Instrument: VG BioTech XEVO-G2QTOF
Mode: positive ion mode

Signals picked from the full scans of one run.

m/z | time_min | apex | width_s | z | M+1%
607.648 | 3.39 | 4.7e2 | 1 | - | -
386.125 | 3.39 | 9.0e2 | 2 | - | -
182.985 | 3.39 | 6.9e2 | 4 | - | -
325.107 | 3.39 | 4.2e2 | 1 | - | -
387.123 | 3.39 | 5.6e2 | 0 | 1 | 19
539.201 | 3.39 | 3.4e2 | 1 | - | -
176.048 | 3.39 | 6.3e2 | 1 | - | -
177.054 | 3.39 | 3.3e2 | 1 | - | -
595.156 | 3.40 | 3.5e2 | 2 | - | -
308.115 | 3.40 | 6.0e2 | 2 | - | -
442.043 | 3.40 | 3.8e2 | 1 | - | -
111.021 | 3.41 | 3.3e2 | 4 | - | -
539.187 | 3.41 | 3.9e2 | 1 | - | -
128.951 | 3.41 | 5.1e2 | 4 | - | -
369.117 | 3.42 | 3.6e2 | 1 | - | -
189.126 | 3.42 | 5.8e2 | 1 | - | -
440.036 | 3.42 | 4.5e2 | 1 | - | -
427.122 | 3.43 | 5.7e2 | 1 | - | -
123.117 | 3.43 | 5.0e2 | 1 | - | -
291.177 | 3.43 | 4.2e2 | 1 | - | -
110.020 | 3.43 | 3.5e2 | 1 | - | -
179.070 | 3.43 | 8.8e2 | 2 | - | -
291.174 | 3.43 | 4.5e2 | 1 | - | -
1257.351 | 3.43 | 3.6e2 | 1 | - | -
225.150 | 3.44 | 3.6e2 | 2 | - | -
355.185 | 3.44 | 3.3e2 | 1 | - | -
325.111 | 3.44 | 4.3e2 | 1 | - | -
175.114 | 3.44 | 5.6e2 | 1 | - | -
96.081 | 3.44 | 3.8e2 | 2 | - | -
169.975 | 3.44 | 5.9e2 | 2 | - | -
210.061 | 3.44 | 4.5e2 | 1 | - | -
209.155 | 3.45 | 4.8e2 | 1 | - | -
175.037 | 3.45 | 4.4e2 | 1 | - | -
194.067 | 3.45 | 8.9e2 | 3 | - | -
194.129 | 3.45 | 7.8e2 | 2 | - | -
177.056 | 3.45 | 6.0e2 | 2 | - | -
356.123 | 3.45 | 5.7e2 | 2 | - | -
355.181 | 3.45 | 3.9e2 | 2 | - | -
343.121 | 3.45 | 3.8e2 | 2 | - | -
195.121 | 3.45 | 3.8e2 | 1 | - | -
355.118 | 3.45 | 8.3e2 | 4 | - | -
325.107 | 3.45 | 7.6e2 | 1 | - | -
209.151 | 3.46 | 5.4e2 | 1 | - | -
303.047 | 3.46 | 3.2e2 | 1 | - | -
175.078 | 3.46 | 6.3e2 | 1 | - | -
201.053 | 3.46 | 4.9e2 | 1 | - | -
344.119 | 3.46 | 3.4e2 | 0 | - | -
165.055 | 3.47 | 6.8e2 | 2 | - | -
169.978 | 3.47 | 6.6e2 | 3 | - | -
209.155 | 3.47 | 4.7e2 | 1 | - | -
137.060 | 3.47 | 4.3e2 | 2 | - | -
323.128 | 3.47 | 4.9e2 | 1 | - | -
212.024 | 3.47 | 4.5e2 | 1 | - | -
425.083 | 3.48 | 9.3e2 | 2 | - | -
562.924 | 3.48 | 4.3e2 | 1 | - | -
386.121 | 3.48 | 4.0e2 | 2 | - | -
178.036 | 3.48 | 7.3e2 | 2 | 1 | 22
182.984 | 3.48 | 4.6e2 | 1 | - | -
341.137 | 3.48 | 6.5e2 | 1 | - | -
596.130 | 3.48 | 4.9e2 | 2 | - | -
114.036 | 3.48 | 4.2e2 | 2 | - | -
409.117 | 3.48 | 3.4e2 | 1 | - | -
440.040 | 3.48 | 7.7e2 | 2 | - | -
450.109 | 3.48 | 6.4e2 | 1 | - | -
441.047 | 3.48 | 5.4e2 | 2 | 1 | 24
226.080 | 3.48 | 5.3e2 | 2 | - | -
110.020 | 3.48 | 4.0e2 | 1 | - | -
369.120 | 3.49 | 4.9e2 | 3 | - | -
404.155 | 3.49 | 4.4e2 | 1 | - | -
119.051 | 3.50 | 4.9e2 | 1 | - | -
843.324 | 3.50 | 3.2e2 | 1 | - | -
355.124 | 3.50 | 6.7e2 | 1 | - | -
440.036 | 3.51 | 3.5e2 | 1 | - | -
400.127 | 3.51 | 6.1e2 | 1 | - | -
355.112 | 3.51 | 5.5e2 | 1 | - | -
223.059 | 3.51 | 4.0e2 | 1 | - | -
128.948 | 3.51 | 3.9e2 | 1 | - | -
219.064 | 3.52 | 6.4e2 | 2 | - | -
343.123 | 3.52 | 5.3e2 | 1 | - | -
355.119 | 3.52 | 7.2e2 | 1 | - | -
177.053 | 3.52 | 5.6e2 | 2 | - | -
177.057 | 3.52 | 6.9e2 | 1 | - | -
325.110 | 3.52 | 5.5e2 | 2 | - | -
398.114 | 3.52 | 4.3e2 | 1 | - | -
319.145 | 3.52 | 3.9e2 | 2 | - | -
177.078 | 3.52 | 3.7e2 | 2 | - | -
334.095 | 3.52 | 3.3e2 | 1 | - | -
452.034 | 3.53 | 4.4e2 | 1 | - | -
354.119 | 3.53 | 6.9e2 | 2 | - | -
1344.363 | 3.54 | 4.0e2 | 1 | - | -
1343.320 | 3.54 | 3.1e2 | 1 | - | -
269.058 | 3.54 | 3.2e2 | 1 | - | -
219.057 | 3.54 | 3.9e2 | 2 | - | -
325.105 | 3.54 | 3.2e2 | 1 | - | -
219.061 | 3.54 | 5.6e2 | 1 | - | -
190.131 | 3.54 | 3.9e2 | 1 | - | -
441.127 | 3.54 | 3.3e2 | 1 | - | -
135.118 | 3.55 | 7.5e2 | 2 | - | -
163.113 | 3.55 | 8.4e2 | 2 | 1 | 18
177.079 | 3.55 | 5.9e2 | 2 | - | -
169.980 | 3.55 | 4.8e2 | 1 | - | -
165.127 | 3.55 | 4.0e2 | 2 | - | -
387.201 | 3.55 | 3.8e2 | 1 | - | -
225.148 | 3.55 | 5.8e2 | 3 | - | -
179.147 | 3.55 | 3.2e2 | 1 | - | -
123.080 | 3.55 | 4.8e2 | 1 | - | -
119.086 | 3.55 | 3.3e2 | 1 | - | -
227.164 | 3.55 | 3.2e2 | 1 | - | -
191.142 | 3.56 | 8.7e2 | 2 | - | -
425.156 | 3.56 | 4.6e2 | 1 | - | -
225.151 | 3.56 | 6.1e2 | 2 | - | -
161.133 | 3.56 | 8.1e2 | 2 | - | -
182.987 | 3.56 | 5.0e2 | 1 | - | -
215.073 | 3.56 | 7.1e2 | 1 | - | -
465.104 | 3.56 | 4.1e2 | 2 | - | -
191.036 | 3.57 | 5.6e2 | 1 | - | -
492.151 | 3.57 | 4.7e2 | 2 | - | -
433.107 | 3.57 | 3.5e2 | 2 | - | -
757.218 | 3.58 | 8.1e2 | 2 | - | -
149.101 | 3.58 | 3.4e2 | 1 | - | -
153.012 | 3.59 | 3.1e2 | 1 | - | -
425.161 | 3.59 | 4.3e2 | 2 | - | -
169.978 | 3.59 | 7.6e2 | 5 | - | -
171.993 | 3.59 | 4.0e2 | 2 | - | -
433.116 | 3.59 | 5.0e2 | 2 | - | -
199.988 | 3.59 | 3.3e2 | 1 | - | -
110.020 | 3.60 | 4.8e2 | 1 | - | -
128.951 | 3.60 | 6.0e2 | 3 | - | -
321.096 | 3.61 | 3.6e2 | 3 | - | -
197.122 | 3.61 | 3.3e2 | 1 | - | -
251.093 | 3.61 | 3.3e2 | 1 | - | -
339.102 | 3.61 | 3.8e2 | 1 | - | -
182.989 | 3.61 | 5.9e2 | 2 | - | -
111.021 | 3.62 | 3.8e2 | 1 | - | -
208.064 | 3.62 | 3.5e2 | 1 | - | -
339.108 | 3.62 | 8.2e2 | 2 | - | -
86.097 | 3.62 | 4.7e2 | 1 | - | -
197.115 | 3.62 | 3.2e2 | 2 | - | -
202.089 | 3.63 | 3.5e2 | 1 | - | -
208.069 | 3.64 | 9.1e2 | 3 | - | -
1343.332 | 3.64 | 4.6e2 | 1 | 1 | 81
86.097 | 3.64 | 4.1e2 | 2 | - | -
325.108 | 3.64 | 4.5e2 | 3 | - | -
169.982 | 3.64 | 5.4e2 | 2 | - | -
163.039 | 3.67 | 8.5e2 | 2 | - | -
209.045 | 3.67 | 8.2e2 | 3 | - | -
180.042 | 3.67 | 5.2e2 | 2 | - | -
154.993 | 3.67 | 4.0e2 | 3 | - | -
193.049 | 3.67 | 7.0e2 | 3 | - | -
191.033 | 3.67 | 3.8e2 | 3 | - | -
335.162 | 3.67 | 8.2e2 | 2 | 1 | 24
326.063 | 3.67 | 7.3e2 | 3 | 1 | 33
192.041 | 3.67 | 4.0e2 | 2 | - | -
193.051 | 3.67 | 7.9e2 | 1 | - | -
484.183 | 3.68 | 3.9e2 | 1 | - | -
110.021 | 3.68 | 3.3e2 | 3 | - | -
209.155 | 3.68 | 4.5e2 | 3 | - | -
111.021 | 3.69 | 3.6e2 | 2 | - | -
218.103 | 3.69 | 9.0e2 | 2 | - | -
169.977 | 3.69 | 7.1e2 | 3 | - | -
154.087 | 3.69 | 6.6e2 | 0 | - | -
648.086 | 3.70 | 5.2e2 | 1 | - | -
598.172 | 3.70 | 3.6e2 | 1 | - | -
154.990 | 3.70 | 5.0e2 | 4 | - | -
288.060 | 3.70 | 4.7e2 | 2 | - | -
104.034 | 3.70 | 8.3e2 | 2 | - | -
339.106 | 3.71 | 3.7e2 | 0 | - | -
169.981 | 3.71 | 5.0e2 | 1 | - | -
200.093 | 3.71 | 3.4e2 | 0 | - | -
443.295 | 3.71 | 3.9e2 | 1 | - | -
516.175 | 3.71 | 3.3e2 | 1 | - | -
154.085 | 3.71 | 4.3e2 | 2 | - | -
225.149 | 3.71 | 3.8e2 | 1 | - | -
163.038 | 3.72 | 3.3e2 | 2 | - | -
516.181 | 3.73 | 3.5e2 | 1 | - | -
225.147 | 3.73 | 4.0e2 | 1 | - | -
444.294 | 3.73 | 3.6e2 | 1 | - | -
325.058 | 3.74 | 3.5e2 | 1 | - | -
169.978 | 3.74 | 7.0e2 | 1 | - | -
444.303 | 3.74 | 4.5e2 | 1 | - | -
154.993 | 3.74 | 3.9e2 | 0 | - | -
451.109 | 3.74 | 3.6e2 | 1 | - | -
111.022 | 3.74 | 3.4e2 | 1 | - | -
443.295 | 3.74 | 8.8e2 | 1 | - | -
141.959 | 3.74 | 5.1e2 | 1 | - | -
171.994 | 3.75 | 3.5e2 | 1 | - | -
169.981 | 3.75 | 6.0e2 | 0 | - | -
127.038 | 3.75 | 4.4e2 | 1 | - | -
130.065 | 3.75 | 3.8e2 | 1 | - | -
443.300 | 3.76 | 9.1e2 | 1 | - | -
127.040 | 3.77 | 8.3e2 | 1 | - | -
164.019 | 3.77 | 5.7e2 | 1 | - | -
231.051 | 3.77 | 5.4e2 | 1 | - | -
626.185 | 3.77 | 9.2e2 | 2 | 1 | 38
128.951 | 3.77 | 6.2e2 | 4 | - | -
169.979 | 3.77 | 8.5e2 | 6 | - | -
110.023 | 3.77 | 3.5e2 | 1 | - | -
434.125 | 3.77 | 3.5e2 | 1 | - | -
741.217 | 3.77 | 6.3e2 | 2 | - | -
172.099 | 3.77 | 4.3e2 | 3 | - | -
